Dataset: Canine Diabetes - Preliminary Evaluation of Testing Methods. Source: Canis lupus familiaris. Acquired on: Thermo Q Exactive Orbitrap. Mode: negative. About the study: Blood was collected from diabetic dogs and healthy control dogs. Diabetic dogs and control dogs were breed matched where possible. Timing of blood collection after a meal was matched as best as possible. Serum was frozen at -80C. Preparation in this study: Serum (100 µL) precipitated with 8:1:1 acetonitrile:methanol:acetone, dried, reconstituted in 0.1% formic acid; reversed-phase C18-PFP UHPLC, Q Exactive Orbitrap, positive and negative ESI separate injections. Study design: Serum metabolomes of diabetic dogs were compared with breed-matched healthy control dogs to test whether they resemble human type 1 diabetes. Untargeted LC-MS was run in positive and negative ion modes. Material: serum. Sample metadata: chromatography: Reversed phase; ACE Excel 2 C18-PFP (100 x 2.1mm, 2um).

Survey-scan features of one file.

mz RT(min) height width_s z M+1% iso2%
290.9669 0.85 7.7e4 3 - - -
156.9157 0.85 7.1e4 6 - - -
258.9240 0.85 7.0e4 5 - - -
275.0535 0.85 1.3e5 2 - - -
250.0429 0.85 1.0e5 2 - - -
128.0467 0.85 9.8e4 2 - - -
114.0560 0.85 9.6e4 2 - - -
136.9323 0.85 6.9e4 6 - - -
245.0055 0.85 6.9e4 2 - - -
181.0715 0.85 1.6e5 2 - - -
334.9564 0.85 7.1e4 3 - - -
204.0986 0.85 7.0e4 2 - - -
323.0729 0.86 5.2e5 2 1 10 -
296.0748 0.86 1.3e5 1 - - -
259.9859 0.86 8.3e4 3 - - -
249.9572 0.86 7.1e4 3 - - -
180.8810 0.86 6.1e4 6 - - -
176.9359 0.86 6.5e4 8 - - -
233.0777 0.87 4.9e5 2 - - -
194.9968 0.87 4.6e5 2 1 5 -
431.1040 0.87 4.3e5 3 1 16 -
164.9272 0.87 3.9e5 7 - - -
347.0749 0.87 2.2e5 5 1 12 33
317.0391 0.87 1.8e5 2 - - -
166.9244 0.87 1.6e5 7 - - -
355.0878 0.87 1.3e5 7 - - -
208.9169 0.87 1.3e5 6 - - -
132.9673 0.87 1.2e5 2 - - -
143.0462 0.87 1.1e5 3 - - -
271.0087 0.87 1.0e5 2 - - -
142.9959 0.87 9.8e4 2 - - -
341.1084 0.87 9.5e4 2 - - -
158.8467 0.87 9.0e4 5 - - -
255.0348 0.87 8.5e4 2 - - -
210.0439 0.87 8.5e4 3 - - -
311.0982 0.87 6.7e4 3 - - -
145.0077 0.87 6.5e4 2 - - -
233.0252 0.87 6.2e4 2 - - -
204.9796 0.87 6.2e4 5 - - -
279.0831 0.87 6.0e4 3 - - -
387.1143 0.87 4.5e5 2 1 15 -
377.0854 0.87 3.5e5 2 1 18 34
401.0934 0.87 2.1e5 3 1 15 -
357.1038 0.87 2.0e5 2 1 16 -
159.0774 0.87 1.2e5 2 - - -
293.9903 0.87 6.2e4 3 - - -
287.0519 0.87 1.7e5 3 1 17 -
178.8841 0.88 2.0e5 7 - - -
216.9920 0.88 1.3e5 3 - - -
177.0040 0.88 9.2e4 4 - - -
111.0198 0.88 6.7e4 5 - - -
276.0834 0.88 6.3e4 4 - - -
146.0096 0.88 6.2e4 11 - - -
276.0658 0.88 2.1e5 3 1 18 -
173.0024 0.88 1.0e5 3 - - -
133.9916 0.88 1.0e5 3 - - -
159.0409 0.88 9.0e4 5 - - -
424.9202 0.88 5.9e4 5 - - -
215.1400 0.89 1.2e5 2 - - -
240.9277 0.89 6.0e4 5 - - -
193.8156 0.89 6.3e4 2 - - -
88.0401 0.89 1.8e5 2 - - -
201.8020 0.89 1.2e5 2 - - -
91.0586 0.89 1.1e5 2 - - -
150.0237 0.89 1.0e5 3 - - -
154.0623 0.89 9.4e4 3 - - -
160.0615 0.90 3.7e5 2 1 9 -
133.0811 0.90 3.2e5 2 - - -
198.0496 0.90 1.0e5 2 - - -
134.0283 0.90 9.9e4 3 - - -
296.0862 0.90 7.2e4 3 - - -
291.0332 0.90 7.0e4 4 - - -
386.0814 0.90 6.3e4 2 - - -
267.0719 0.90 6.0e4 4 - - -
418.9029 0.90 1.2e5 5 - - -
364.0997 0.91 1.1e5 3 - - -
180.8996 0.91 9.4e4 5 - - -
186.9554 0.91 6.4e4 3 - - -
312.9425 0.91 3.5e5 6 - - -
118.9421 0.91 1.7e5 6 - - -
246.0626 0.91 1.4e5 2 - - -
99.0086 0.91 1.3e5 2 - - -
300.0811 0.91 8.9e4 2 - - -
253.0567 0.91 6.4e4 3 - - -
243.0274 0.91 1.7e5 2 - - -
201.9685 0.91 1.7e5 24 - - -
290.0880 0.91 1.3e5 3 - - -
380.0831 0.91 9.8e4 3 1 21 -
232.9745 0.91 9.7e4 5 - - -
132.9951 0.91 9.3e4 5 - - -
224.0678 0.91 7.2e4 3 - - -
89.0749 0.91 7.1e4 2 - - -
278.0995 0.92 2.0e5 3 - - -
180.9733 0.92 1.8e5 5 - - -
152.9785 0.92 1.4e5 4 - - -
114.0308 0.92 8.8e4 1 - - -
285.0139 0.92 6.6e4 2 - - -
148.0287 0.92 2.2e5 2 - - -
145.0982 0.92 1.9e5 3 - - -
256.0915 0.92 1.6e5 3 - - -
291.0581 0.92 1.4e5 2 - - -
245.0430 0.92 1.1e5 2 - - -
130.9985 0.92 8.2e4 3 - - -
170.9911 0.92 6.0e4 3 - - -
112.0516 0.92 3.0e5 2 - - -
224.0806 0.92 1.8e5 3 - - -
112.0152 0.92 8.2e4 2 - - -
138.0561 0.93 1.2e5 3 - - -
114.0309 0.93 1.0e5 1 - - -
158.0336 0.93 7.5e4 2 - - -
233.0525 0.93 6.8e4 2 - - -
182.0570 0.93 1.2e5 5 - - -
307.0896 0.93 1.1e5 1 - - -
162.0408 0.93 6.7e4 3 - - -
264.1087 0.93 2.5e5 2 1 11 -
318.1416 0.93 1.1e5 1 - - -
349.2090 0.93 9.2e4 2 - - -
264.0618 0.93 9.0e4 3 - - -
104.0352 0.93 7.6e4 3 - - -
136.9914 0.93 7.4e4 2 - - -
308.0518 0.93 6.8e4 3 - - -
208.9857 0.94 2.2e5 2 - - -
210.9826 0.94 7.5e4 2 - - -
175.0247 0.94 7.4e4 4 - - -
126.0310 0.94 7.0e4 3 - - -
99.0085 0.94 1.6e5 1 - - -
357.1794 0.94 1.2e5 2 1 21 34
452.0661 0.94 9.1e4 3 - - -
447.1756 0.94 7.2e4 2 - - -
613.1707 0.94 6.5e4 2 - - -
258.0644 0.94 4.2e5 3 - - -
362.0704 0.94 2.4e5 3 1 11 -
368.0835 0.94 1.8e5 3 1 13 -
367.2082 0.94 1.6e5 2 1 19 -
662.2993 0.94 1.1e5 2 1 39 -
142.9986 0.94 1.0e5 3 - - -
318.0805 0.94 9.0e4 3 - - -
368.1191 0.94 8.6e4 3 - - -
509.1661 0.94 6.2e4 2 - - -
348.0592 0.95 2.0e5 3 - - -
528.3138 0.95 1.2e5 1 1 24 -
293.0513 0.95 1.1e5 2 - - -
572.3033 0.95 8.5e4 2 - - -
518.2850 0.95 8.3e4 2 - - -
263.0043 0.95 7.7e4 2 - - -
336.0612 0.95 6.5e4 3 - - -
281.0149 0.95 3.3e5 3 1 10 -
274.0908 0.95 1.8e5 3 1 14 -
468.0307 0.95 1.0e5 3 - - -
417.1180 0.95 8.0e4 1 - - -
277.9951 0.95 6.1e4 3 - - -
155.0462 0.96 3.9e5 2 1 7 -
280.1399 0.96 2.9e5 2 1 10 -
193.0353 0.96 2.2e5 4 - - -
355.1543 0.96 9.3e4 2 - - -
327.1231 0.96 8.5e4 2 - - -
261.0590 0.96 6.1e4 3 - - -
226.9963 0.96 2.8e5 4 1 8 -
151.0070 0.96 2.4e5 3 - - -
334.1982 0.96 2.0e5 2 1 17 -
247.0628 0.96 1.9e5 3 - - -
311.0620 0.96 1.1e5 2 - - -
211.0667 0.96 7.6e4 2 - - -
161.0091 0.96 1.6e5 5 - - -
306.0269 0.96 1.0e5 3 - - -
445.1494 0.96 6.8e4 2 - - -
217.0460 0.96 6.1e4 3 - - -
263.0883 0.96 6.1e4 3 - - -
241.0805 0.97 2.6e5 3 1 10 -
89.0095 0.97 1.8e5 2 - - -
285.0703 0.97 1.1e5 3 - - -
125.0356 0.97 1.0e5 2 - - -
102.0194 0.97 4.4e5 3 - - -
307.0531 0.97 2.4e5 2 - - -
231.0516 0.97 1.1e5 2 - - -
284.0443 0.97 8.5e4 2 - - -
303.0511 0.97 6.3e4 3 - - -
253.0344 0.98 1.1e5 2 - - -
98.9488 0.98 1.0e5 4 - - -
145.0143 0.98 1.0e5 4 - - -
278.0627 0.98 9.1e4 2 - - -
188.0021 0.98 7.9e4 2 - - -
196.0284 0.98 4.3e5 3 1 7 7
231.0121 0.98 1.7e5 4 1 6 -
155.8741 0.98 1.4e5 12 - - -
124.0075 0.98 7.9e4 4 - - -
176.9935 0.98 1.4e5 4 - - -
188.0675 0.98 1.3e5 3 - - -
370.0989 0.98 1.3e5 3 1 8 -
235.0095 0.98 1.1e5 5 - - -
145.0618 0.98 9.9e4 3 - - -
187.0224 0.99 2.8e5 5 - - -
280.1036 0.99 2.5e5 3 - - -
100.9879 0.99 1.3e5 13 - - -
126.9050 0.99 6.0e4 3 - - -
178.8809 0.99 2.0e5 5 - - -
180.8789 0.99 1.3e5 6 - - -
217.0163 0.99 1.1e5 3 - - -
248.9927 0.99 8.9e4 3 - - -
88.8993 0.99 8.7e4 2 - - -
